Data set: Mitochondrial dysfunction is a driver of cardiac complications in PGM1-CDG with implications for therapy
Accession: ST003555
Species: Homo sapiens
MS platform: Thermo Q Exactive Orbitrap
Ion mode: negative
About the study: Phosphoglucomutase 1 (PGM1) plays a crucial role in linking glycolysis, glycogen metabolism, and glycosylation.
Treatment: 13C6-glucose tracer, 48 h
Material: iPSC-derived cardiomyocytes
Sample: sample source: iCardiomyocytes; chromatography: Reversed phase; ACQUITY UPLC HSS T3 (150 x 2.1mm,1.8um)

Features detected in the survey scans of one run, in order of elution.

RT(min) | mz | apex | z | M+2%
28.13 | 281.223 | 1.2e7 | 1 | -
28.13 | 341.244 | 1.2e7 | 1 | -
28.13 | 479.313 | 1.1e6 | 1 | -
28.13 | 311.270 | 9.5e5 | - | -
28.13 | 207.150 | 6.1e5 | - | -
28.13 | 142.124 | 1.1e7 | - | -
28.13 | 317.200 | 1.0e6 | - | -
28.13 | 383.291 | 7.0e5 | - | -
28.14 | 252.197 | 5.2e6 | 1 | -
28.14 | 244.192 | 5.1e5 | - | -
28.15 | 250.181 | 1.0e6 | - | -
28.16 | 330.228 | 3.6e6 | - | -
28.17 | 583.434 | 6.7e5 | - | -
28.17 | 495.344 | 5.0e5 | - | -
28.18 | 248.165 | 1.5e7 | 1 | -
28.18 | 328.212 | 8.5e6 | 1 | -
28.18 | 509.360 | 5.0e6 | 1 | -
28.18 | 565.423 | 2.4e6 | 1 | -
28.18 | 370.223 | 1.9e6 | 1 | -
28.18 | 386.254 | 9.7e5 | - | -
28.18 | 398.255 | 7.6e5 | - | -
28.18 | 283.204 | 6.7e5 | - | -
28.18 | 456.308 | 5.3e5 | - | -
28.18 | 531.381 | 5.1e5 | - | -
28.19 | 183.139 | 1.9e6 | 1 | -
28.19 | 384.239 | 1.0e6 | 1 | -
28.19 | 441.297 | 6.3e5 | - | -
28.20 | 139.077 | 8.6e6 | 1 | -
28.20 | 318.183 | 7.3e6 | 1 | 31
28.20 | 299.233 | 6.0e6 | 1 | -
28.20 | 111.082 | 9.0e5 | - | -
28.21 | 130.944 | 1.7e7 | - | -
28.21 | 328.249 | 8.8e6 | 1 | -
28.21 | 268.228 | 1.6e6 | - | -
28.21 | 368.244 | 1.2e6 | - | -
28.21 | 417.276 | 6.0e5 | - | -
28.21 | 442.317 | 5.2e5 | - | -
28.23 | 372.239 | 8.5e5 | - | -
28.24 | 692.522 | 9.0e5 | 1 | -
28.25 | 409.307 | 1.0e7 | 1 | 3
28.25 | 324.217 | 3.5e6 | 1 | -
28.25 | 320.199 | 1.5e6 | 1 | -
28.25 | 309.254 | 7.8e5 | - | -
28.25 | 567.439 | 6.7e5 | - | -
28.26 | 265.228 | 1.9e6 | 1 | -
28.26 | 511.376 | 9.9e5 | 1 | -
28.26 | 126.093 | 9.1e5 | - | -
28.26 | 331.231 | 5.8e5 | - | -
28.27 | 325.249 | 5.3e6 | 1 | -
28.27 | 328.223 | 1.5e6 | 1 | -
28.28 | 427.281 | 2.7e6 | 1 | -
28.28 | 347.233 | 6.5e5 | - | -
28.29 | 252.160 | 1.9e6 | 1 | -
28.30 | 429.333 | 4.7e5 | - | -
28.32 | 344.235 | 6.5e5 | - | -
28.33 | 337.285 | 4.1e6 | 1 | -
28.33 | 310.238 | 3.0e6 | 1 | -
28.34 | 220.134 | 1.5e6 | 1 | -
28.34 | 284.214 | 9.3e5 | - | -
28.34 | 322.196 | 5.1e5 | - | -
28.35 | 264.197 | 6.0e6 | 1 | -
28.35 | 294.207 | 1.3e6 | 1 | -
28.35 | 361.270 | 6.0e5 | - | -
28.35 | 298.238 | 4.7e5 | - | -
28.36 | 358.259 | 4.8e6 | 1 | -
28.36 | 285.207 | 2.2e6 | 1 | -
28.36 | 309.207 | 1.8e6 | 1 | -
28.36 | 287.234 | 5.5e5 | - | -
28.37 | 313.078 | 5.4e5 | - | -
28.38 | 463.318 | 1.7e6 | 1 | -
28.41 | 371.327 | 4.6e6 | 1 | -
28.42 | 332.222 | 1.3e6 | 1 | -
28.43 | 392.364 | 7.0e5 | - | -
28.43 | 452.386 | 5.5e5 | 1 | -
28.46 | 130.944 | 1.6e7 | 1 | -
28.46 | 270.207 | 1.6e6 | 1 | -
28.47 | 314.233 | 4.4e6 | 1 | -
28.47 | 407.291 | 1.6e6 | - | -
28.47 | 254.212 | 1.0e6 | - | -
28.47 | 419.105 | 7.2e5 | - | -
28.48 | 425.302 | 3.8e6 | 1 | -
28.49 | 351.264 | 1.5e7 | 1 | 2
28.49 | 222.150 | 1.3e6 | - | -
28.50 | 128.108 | 2.1e6 | - | -
28.51 | 269.212 | 1.5e6 | 1 | -
28.52 | 453.370 | 9.4e6 | 1 | 4
28.52 | 393.348 | 5.1e6 | 1 | -
28.53 | 326.222 | 7.5e5 | - | -
28.53 | 355.296 | 5.7e5 | - | -
28.55 | 257.212 | 6.8e5 | - | -
28.55 | 429.325 | 6.3e5 | - | -
28.55 | 439.354 | 4.8e5 | - | -
28.56 | 312.218 | 2.7e6 | 1 | -
28.56 | 302.189 | 1.8e6 | 1 | 32
28.56 | 467.313 | 5.7e5 | - | -
28.57 | 266.212 | 1.4e7 | 1 | -
28.57 | 393.275 | 2.1e6 | 1 | -
28.57 | 533.433 | 8.6e5 | 1 | -
28.58 | 453.297 | 7.7e5 | 1 | -
28.58 | 349.285 | 6.9e5 | - | -
28.58 | 435.323 | 5.2e5 | - | -
28.59 | 185.155 | 2.4e6 | 1 | -
28.59 | 423.286 | 1.6e6 | 1 | -
28.60 | 363.264 | 1.5e6 | 1 | -
28.60 | 451.318 | 1.1e6 | 1 | -
28.60 | 362.196 | 8.6e5 | 1 | -
28.60 | 117.056 | 4.9e5 | - | -
28.61 | 326.241 | 6.1e5 | - | -
28.62 | 233.155 | 5.3e6 | 1 | -
28.63 | 141.017 | 1.4e7 | - | -
28.63 | 346.201 | 3.4e6 | 1 | -
28.63 | 411.286 | 2.5e6 | 1 | -
28.63 | 370.259 | 1.8e6 | 1 | -
28.63 | 309.254 | 8.9e5 | - | -
28.65 | 369.275 | 4.2e6 | 1 | -
28.66 | 477.334 | 1.7e6 | 1 | -
28.66 | 350.233 | 1.3e6 | 1 | -
28.66 | 326.224 | 7.6e5 | - | -
28.67 | 130.944 | 1.6e7 | - | -
28.67 | 141.017 | 1.4e7 | - | -
28.68 | 343.231 | 2.2e6 | - | -
28.68 | 464.302 | 1.2e6 | 1 | -
28.68 | 322.238 | 8.1e5 | - | -
28.70 | 302.233 | 9.3e5 | - | -
28.70 | 493.365 | 7.9e5 | - | -
28.70 | 578.491 | 5.1e5 | - | -
28.71 | 401.302 | 9.9e5 | 1 | -
28.71 | 378.264 | 5.1e5 | - | -
28.72 | 323.233 | 7.4e5 | - | -
28.73 | 234.186 | 1.8e6 | 1 | -
28.73 | 423.323 | 9.6e5 | 1 | -
28.74 | 295.239 | 8.4e5 | - | -
28.75 | 299.234 | 2.2e6 | 1 | -
28.77 | 457.328 | 5.5e5 | - | -
28.78 | 354.264 | 1.9e6 | 1 | -
28.78 | 415.317 | 1.6e6 | - | -
28.78 | 371.255 | 1.1e6 | - | -
28.79 | 130.944 | 1.5e7 | - | -
28.79 | 384.275 | 1.0e6 | 1 | -
28.81 | 262.181 | 9.0e5 | - | -
28.82 | 396.275 | 1.5e6 | - | -
28.82 | 279.196 | 7.5e5 | - | -
28.82 | 379.260 | 6.7e5 | - | -
28.83 | 352.248 | 2.8e6 | 1 | -
28.83 | 269.212 | 8.3e5 | - | -
28.84 | 444.308 | 2.0e6 | 1 | -
28.84 | 384.286 | 8.6e5 | - | -
28.84 | 399.286 | 4.3e6 | 1 | -
28.84 | 346.259 | 1.4e6 | 1 | -
28.85 | 247.170 | 7.3e5 | - | -
28.85 | 480.345 | 6.1e5 | - | -
28.87 | 419.291 | 1.2e6 | 1 | -
28.88 | 206.287 | 5.7e5 | - | -
28.89 | 357.275 | 2.8e6 | 1 | -
28.89 | 296.223 | 1.1e6 | 1 | -
28.89 | 254.249 | 6.0e5 | - | -
28.91 | 311.222 | 2.0e6 | 1 | -
28.93 | 339.264 | 6.0e5 | - | -
28.93 | 336.301 | 5.2e5 | - | -
28.94 | 197.155 | 1.4e6 | - | -
28.95 | 401.338 | 1.2e6 | 1 | -
28.96 | 340.212 | 1.3e6 | 1 | -
28.97 | 400.307 | 6.1e5 | - | -
28.98 | 340.248 | 8.2e5 | - | -
28.99 | 130.944 | 1.5e7 | - | -
28.99 | 206.155 | 8.0e5 | - | -
29.00 | 392.244 | 6.1e5 | - | -
29.01 | 343.296 | 7.1e5 | - | -
29.03 | 466.366 | 6.7e5 | 1 | -
29.03 | 318.207 | 5.3e5 | - | -
29.04 | 89.025 | 2.1e6 | - | -
29.05 | 75.009 | 1.5e6 | - | -
29.06 | 437.339 | 2.7e6 | 1 | -
29.07 | 400.326 | 7.9e5 | - | -
29.07 | 339.301 | 7.8e5 | - | -
29.07 | 477.297 | 5.0e5 | - | -
29.07 | 405.276 | 4.7e5 | - | -
29.09 | 130.944 | 1.3e7 | - | -
29.09 | 309.174 | 3.5e6 | 1 | -
29.09 | 359.254 | 1.6e6 | 1 | -
29.09 | 394.352 | 7.3e5 | - | -
29.09 | 263.165 | 6.6e5 | - | -
29.10 | 221.155 | 7.1e5 | - | -
29.10 | 362.269 | 6.5e5 | - | -
29.11 | 295.227 | 2.2e6 | 1 | -
29.12 | 441.297 | 1.4e6 | 1 | -
29.13 | 465.334 | 2.8e6 | 1 | -
29.13 | 493.329 | 5.9e5 | - | -
29.13 | 308.223 | 5.5e5 | - | -
29.14 | 433.307 | 1.9e6 | 1 | 13
29.16 | 401.257 | 1.3e6 | 1 | 27
29.16 | 592.434 | 6.1e5 | - | -
29.16 | 279.163 | 5.2e5 | - | -
29.17 | 425.302 | 1.4e7 | 1 | 3
29.17 | 398.291 | 1.3e6 | 1 | -
29.17 | 434.302 | 9.2e5 | - | -
29.17 | 475.318 | 5.2e5 | - | -
29.18 | 477.334 | 1.4e6 | 1 | -
29.18 | 323.233 | 1.3e6 | 1 | -
29.18 | 367.296 | 5.3e5 | - | -
29.19 | 271.228 | 3.8e6 | 1 | -
29.22 | 338.269 | 6.9e5 | - | -
29.23 | 399.286 | 2.2e6 | 1 | -
29.23 | 336.254 | 1.3e6 | 1 | -
29.23 | 479.386 | 7.0e5 | - | -
29.24 | 312.171 | 5.5e6 | - | -
29.24 | 185.155 | 2.1e6 | 1 | -
29.24 | 330.228 | 1.2e6 | 1 | -
29.24 | 409.343 | 9.7e5 | 1 | -
29.24 | 314.233 | 7.1e5 | - | -
29.25 | 113.022 | 1.4e6 | - | -
29.26 | 141.017 | 1.1e7 | - | -
29.26 | 268.228 | 6.1e6 | 1 | -
29.26 | 284.223 | 3.1e6 | 1 | -
29.26 | 304.204 | 4.8e5 | - | -
29.27 | 258.207 | 6.6e5 | - | -
29.29 | 353.199 | 2.4e6 | 1 | -
29.30 | 130.944 | 1.6e7 | 1 | -
29.30 | 427.281 | 4.3e6 | 1 | -
29.30 | 385.307 | 3.3e6 | 1 | -
29.30 | 367.260 | 2.9e6 | 1 | -
29.30 | 252.160 | 2.2e6 | 1 | -
29.30 | 403.237 | 4.9e5 | - | -
29.31 | 447.323 | 2.1e6 | 1 | -
29.31 | 325.285 | 1.5e6 | 1 | -
29.31 | 424.343 | 8.6e5 | - | -
29.34 | 320.306 | 1.9e6 | 1 | -
29.35 | 380.328 | 1.0e6 | 1 | -
29.35 | 365.280 | 6.0e6 | 1 | -
29.35 | 412.270 | 2.2e6 | 1 | -
29.35 | 347.269 | 1.0e6 | 1 | -
29.36 | 415.317 | 1.3e6 | - | -
29.36 | 293.187 | 6.3e5 | - | -
29.38 | 368.244 | 1.1e6 | 1 | -
29.38 | 393.312 | 5.0e5 | - | -
29.39 | 371.291 | 1.2e7 | 1 | 2
29.39 | 397.226 | 9.9e5 | - | -
29.39 | 180.176 | 5.0e5 | - | -
29.41 | 386.291 | 4.0e6 | 1 | -
29.41 | 334.238 | 2.6e6 | 1 | -
29.41 | 441.333 | 6.3e5 | 1 | -
29.41 | 354.312 | 4.7e5 | - | -
29.42 | 464.302 | 6.9e5 | 1 | -
29.42 | 414.333 | 6.3e5 | - | -
29.42 | 309.254 | 5.0e5 | - | -
29.43 | 363.264 | 7.3e5 | - | -
29.45 | 369.275 | 4.3e6 | 1 | -
29.45 | 385.343 | 5.4e5 | - | -
29.46 | 429.297 | 1.1e6 | - | -
29.46 | 491.349 | 5.3e5 | - | -
29.47 | 332.244 | 6.1e5 | - | -
29.47 | 184.134 | 4.9e5 | - | -
29.48 | 313.238 | 9.3e5 | - | -
29.48 | 348.254 | 4.8e5 | - | -
29.50 | 361.270 | 5.3e5 | - | -
29.51 | 357.275 | 5.5e6 | 1 | -
29.51 | 382.259 | 7.6e5 | 1 | -
29.51 | 297.254 | 5.3e5 | - | -
29.51 | 156.139 | 4.7e5 | - | -
29.52 | 130.944 | 1.3e7 | - | -
29.52 | 353.280 | 2.6e6 | 1 | -
29.52 | 421.226 | 1.3e6 | 1 | -
29.52 | 223.170 | 1.0e6 | - | -
29.53 | 222.315 | 4.2e6 | - | -
29.54 | 536.407 | 8.5e5 | 1 | -
29.55 | 337.285 | 1.7e6 | 1 | -
29.55 | 397.307 | 1.4e6 | - | -
29.57 | 221.308 | 4.1e6 | - | -
29.57 | 341.127 | 2.2e6 | 1 | 11
29.57 | 366.264 | 1.4e6 | 1 | -
29.57 | 451.354 | 1.0e6 | 1 | -
29.58 | 415.354 | 1.0e6 | 1 | -
29.58 | 281.106 | 4.8e5 | - | -
29.59 | 449.302 | 2.0e6 | 1 | -
29.59 | 529.302 | 1.7e6 | 1 | -
29.59 | 377.317 | 5.1e5 | - | -
29.60 | 222.315 | 1.7e7 | 1 | -
29.60 | 221.308 | 5.3e6 | - | -
29.60 | 250.145 | 2.6e6 | 1 | -
29.60 | 293.179 | 3.3e6 | 1 | -
29.60 | 220.302 | 1.2e6 | - | -
29.60 | 359.254 | 1.0e6 | 1 | -
29.62 | 430.365 | 5.1e6 | 1 | -
29.62 | 336.217 | 5.4e5 | - | -
29.63 | 370.343 | 1.1e6 | 1 | -
29.64 | 295.202 | 1.4e6 | 1 | -
29.64 | 430.329 | 1.2e6 | 1 | -
29.64 | 270.207 | 1.0e6 | 1 | -
29.64 | 262.181 | 7.9e5 | - | -
29.64 | 466.365 | 5.7e5 | - | -
29.65 | 326.187 | 5.0e6 | - | -
29.67 | 297.243 | 3.0e6 | - | -
29.67 | 421.307 | 1.3e6 | 1 | -
29.68 | 199.170 | 3.6e6 | 1 | -
29.69 | 352.248 | 1.5e6 | 1 | -
29.69 | 324.254 | 1.1e6 | 1 | -
29.70 | 298.246 | 6.0e5 | - | -
29.71 | 327.191 | 5.2e5 | - | -
29.72 | 362.254 | 3.3e6 | 1 | -
29.72 | 269.187 | 6.7e5 | - | -
29.73 | 205.160 | 6.6e6 | 1 | -
29.73 | 439.318 | 1.3e6 | 1 | -
29.74 | 165.041 | 6.7e5 | - | -
29.74 | 455.349 | 5.3e5 | - | -
29.75 | 379.296 | 1.1e6 | 1 | -
29.76 | 346.249 | 1.7e6 | 1 | -
29.77 | 130.944 | 1.3e7 | - | -
29.77 | 428.313 | 1.1e6 | 1 | -
29.79 | 498.355 | 5.1e5 | - | -
29.80 | 320.259 | 6.1e5 | - | -
29.81 | 380.280 | 5.6e6 | 1 | -
29.81 | 192.140 | 8.5e5 | - | -
29.82 | 413.302 | 1.6e7 | 1 | 3
29.82 | 139.077 | 2.4e6 | - | -
29.82 | 389.257 | 1.5e6 | 1 | 31
29.82 | 399.286 | 1.1e6 | 1 | -
29.82 | 213.197 | 5.9e5 | - | -
29.82 | 332.222 | 5.8e5 | - | -
29.83 | 272.223 | 3.3e6 | 1 | -
29.83 | 578.491 | 7.0e5 | - | -
29.84 | 296.223 | 2.4e6 | 1 | -
29.84 | 414.286 | 8.6e5 | 1 | -
29.84 | 422.339 | 5.2e5 | - | -
29.84 | 482.360 | 4.7e5 | - | -
29.85 | 465.334 | 1.2e6 | - | -
29.86 | 130.944 | 1.4e7 | - | -
29.86 | 284.223 | 5.7e6 | 1 | -
29.86 | 340.248 | 1.1e6 | 1 | -
29.87 | 330.228 | 9.8e5 | 1 | -
29.87 | 320.199 | 6.0e5 | - | -
29.87 | 247.170 | 5.5e5 | - | -
29.88 | 401.310 | 1.2e6 | - | -
29.88 | 347.269 | 7.4e5 | - | -
29.88 | 653.301 | 7.1e5 | 1 | -
29.88 | 542.454 | 6.6e5 | 1 | -
29.89 | 429.333 | 1.7e6 | 1 | -
29.89 | 407.291 | 9.1e5 | 1 | -
29.90 | 462.152 | 6.2e5 | - | -
29.91 | 453.333 | 2.0e6 | 1 | -
29.92 | 401.131 | 1.6e6 | - | -
29.93 | 129.056 | 2.4e6 | - | -
29.93 | 297.254 | 1.3e6 | 1 | -
29.93 | 227.213 | 7.0e5 | - | -
29.94 | 337.205 | 6.3e5 | - | -
29.95 | 421.380 | 2.3e6 | 1 | -
29.95 | 433.307 | 1.7e6 | 1 | -
29.95 | 424.343 | 1.6e6 | - | -
29.95 | 441.297 | 1.0e6 | 1 | -
29.95 | 362.269 | 6.8e5 | - | -
29.95 | 492.381 | 4.9e5 | - | -
29.96 | 397.307 | 2.4e6 | 1 | -
29.97 | 484.412 | 4.7e5 | - | -
29.98 | 337.285 | 1.2e6 | 1 | -
29.98 | 335.270 | 1.1e6 | 1 | -
29.98 | 424.307 | 9.7e5 | 1 | -
29.99 | 371.291 | 2.4e6 | 1 | -
30.00 | 463.149 | 4.7e5 | - | -
30.03 | 550.459 | 1.1e6 | 1 | -
30.04 | 437.108 | 4.8e5 | - | -
30.05 | 485.360 | 1.2e6 | 1 | -
30.06 | 249.186 | 2.1e6 | 1 | -
30.06 | 483.344 | 1.2e6 | 1 | -
30.07 | 130.944 | 1.2e7 | - | -
30.07 | 505.302 | 2.0e6 | 1 | -
30.07 | 531.318 | 5.3e5 | - | -
30.08 | 500.371 | 5.0e5 | - | -
30.09 | 380.280 | 1.1e7 | 1 | 2
30.09 | 461.152 | 3.7e6 | - | -
30.09 | 356.235 | 5.5e5 | - | -
30.09 | 366.264 | 5.4e5 | - | -
30.09 | 353.316 | 5.3e5 | - | -
30.10 | 413.338 | 1.3e6 | - | -
30.10 | 467.349 | 1.2e6 | 1 | -
30.10 | 320.259 | 8.9e5 | 1 | -
30.10 | 269.187 | 4.7e5 | - | -
30.11 | 376.270 | 2.7e6 | - | -
30.11 | 368.280 | 1.3e6 | 1 | -
30.11 | 377.272 | 1.2e6 | - | -
30.13 | 271.228 | 2.9e6 | 1 | 16
30.13 | 272.223 | 2.5e6 | 1 | -
30.14 | 299.233 | 3.9e6 | 1 | -
30.14 | 653.301 | 7.0e5 | 1 | -
30.14 | 484.376 | 6.1e5 | - | -
30.15 | 342.264 | 1.1e6 | 1 | -
30.16 | 250.343 | 3.2e6 | - | -
30.16 | 369.275 | 2.0e6 | 1 | -
30.16 | 238.343 | 1.9e6 | - | -
30.17 | 130.944 | 1.1e7 | - | -
30.17 | 429.297 | 1.4e6 | 1 | -
30.18 | 455.328 | 6.7e5 | 1 | -
30.18 | 144.103 | 6.0e5 | - | -
30.19 | 299.259 | 1.4e6 | 1 | -
30.19 | 225.186 | 1.0e6 | - | -
30.19 | 234.186 | 4.8e5 | - | -
30.20 | 251.346 | 5.7e5 | - | -
30.21 | 238.343 | 4.3e6 | 1 | -
30.21 | 405.287 | 2.0e6 | 1 | -
30.21 | 237.337 | 1.2e6 | - | -
30.21 | 249.336 | 8.3e5 | - | -
30.22 | 197.155 | 2.1e6 | 1 | -
